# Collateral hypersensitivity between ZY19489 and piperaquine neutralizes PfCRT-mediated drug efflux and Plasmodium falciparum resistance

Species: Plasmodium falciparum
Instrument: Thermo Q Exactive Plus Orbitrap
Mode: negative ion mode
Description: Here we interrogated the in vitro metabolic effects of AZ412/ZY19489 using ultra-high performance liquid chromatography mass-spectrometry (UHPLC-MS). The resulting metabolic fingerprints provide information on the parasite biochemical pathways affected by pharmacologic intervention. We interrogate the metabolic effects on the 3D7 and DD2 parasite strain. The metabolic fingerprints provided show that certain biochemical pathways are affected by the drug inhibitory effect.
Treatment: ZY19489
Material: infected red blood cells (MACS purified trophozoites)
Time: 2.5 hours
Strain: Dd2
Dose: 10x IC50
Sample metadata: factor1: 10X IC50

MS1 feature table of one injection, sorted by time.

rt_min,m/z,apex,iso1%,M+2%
21.44,368.329,1.4e5,-,-
21.45,425.303,3.3e5,26,-
21.46,365.282,1.9e5,23,-
21.46,440.322,6.9e4,-,-
21.47,378.249,4.3e5,14,-
21.47,334.241,2.8e5,13,-
21.47,377.252,2.0e5,-,-
21.47,391.254,1.6e5,-,-
21.47,478.318,7.9e4,-,-
21.47,595.290,7.4e4,-,-
21.47,333.245,6.8e4,-,-
21.48,258.208,1.0e5,-,-
21.48,367.217,8.6e4,-,-
21.50,361.251,3.6e5,25,-
21.50,427.355,1.5e5,-,-
21.50,382.261,1.4e5,25,-
21.50,653.303,1.1e5,41,-
21.50,463.331,8.7e4,-,-
21.50,401.259,7.5e4,-,-
21.52,483.345,5.7e5,28,-
21.52,485.360,3.1e5,29,-
21.52,527.463,7.8e4,-,-
21.53,297.244,6.6e5,19,-
21.53,376.263,5.1e5,22,31
21.53,386.292,4.1e5,22,-
21.53,453.335,3.7e5,24,-
21.53,299.234,1.8e5,-,-
21.53,356.301,9.0e4,-,-
21.53,610.591,8.1e4,40,-
21.54,433.309,6.1e5,23,-
21.54,443.386,5.9e5,25,-
21.54,469.285,1.5e5,29,27
21.54,402.266,1.4e5,28,-
21.54,477.317,1.0e5,-,-
21.54,458.269,9.1e4,-,-
21.54,438.323,8.1e4,-,-
21.55,455.314,2.6e5,29,-
21.56,510.428,1.1e5,-,-
21.57,406.261,6.5e5,23,-
21.57,392.246,1.2e5,-,-
21.58,399.360,3.4e5,27,-
21.58,403.297,1.4e5,27,-
21.58,457.285,7.9e4,-,-
21.58,533.433,6.8e4,-,-
21.59,393.313,3.3e5,25,-
21.59,672.190,2.6e5,-,-
21.59,650.140,2.2e5,42,34
21.59,790.128,2.0e5,43,-
21.59,412.392,9.5e4,-,-
21.60,471.381,5.0e5,-,-
21.60,644.195,2.3e5,43,-
21.60,660.169,1.6e5,39,-
21.60,368.282,1.4e5,-,-
21.60,668.172,1.1e5,32,-
21.61,269.213,3.7e5,19,-
21.61,511.376,1.3e5,-,-
21.61,487.357,1.0e5,35,-
21.61,471.417,9.0e4,-,-
21.61,411.243,7.6e4,-,-
21.61,561.447,7.2e4,-,-
21.62,425.340,5.1e5,25,-
21.62,306.208,4.3e5,19,-
21.62,517.440,2.0e5,32,-
21.62,673.193,1.1e5,-,-
21.62,417.221,8.0e4,-,-
21.62,313.250,7.5e4,-,-
21.62,702.216,7.1e4,-,-
21.63,474.264,1.1e5,-,-
21.63,372.313,8.0e4,-,-
21.65,371.329,1.8e5,23,-
21.65,472.413,1.2e5,34,-
21.65,361.272,8.7e4,-,-
21.66,299.260,4.9e5,18,-
21.66,431.313,4.1e5,22,-
21.66,403.275,1.9e5,-,-
21.66,407.270,1.6e5,-,-
21.66,499.340,1.2e5,-,-
21.66,401.259,8.8e4,-,-
21.66,416.303,8.7e4,-,-
21.66,475.295,8.4e4,-,-
21.66,267.233,8.3e4,-,-
21.66,477.371,7.8e4,-,-
21.66,489.278,7.4e4,-,-
21.66,531.456,2.2e5,27,-
21.66,512.408,1.2e5,31,-
21.66,345.277,6.8e4,-,-
21.67,404.306,3.9e5,-,-
21.67,518.404,1.8e5,-,-
21.67,471.345,1.5e5,-,-
21.67,378.249,1.4e5,-,-
21.67,406.303,1.1e5,-,-
21.67,431.325,8.5e4,-,-
21.67,377.252,7.7e4,-,-
21.68,519.400,3.6e5,27,-
21.69,304.229,3.8e5,19,-
21.70,474.397,3.9e5,-,-
21.70,467.386,1.3e5,-,-
21.71,467.350,5.6e5,-,-
21.71,495.379,3.2e5,24,-
21.72,443.386,3.9e5,-,-
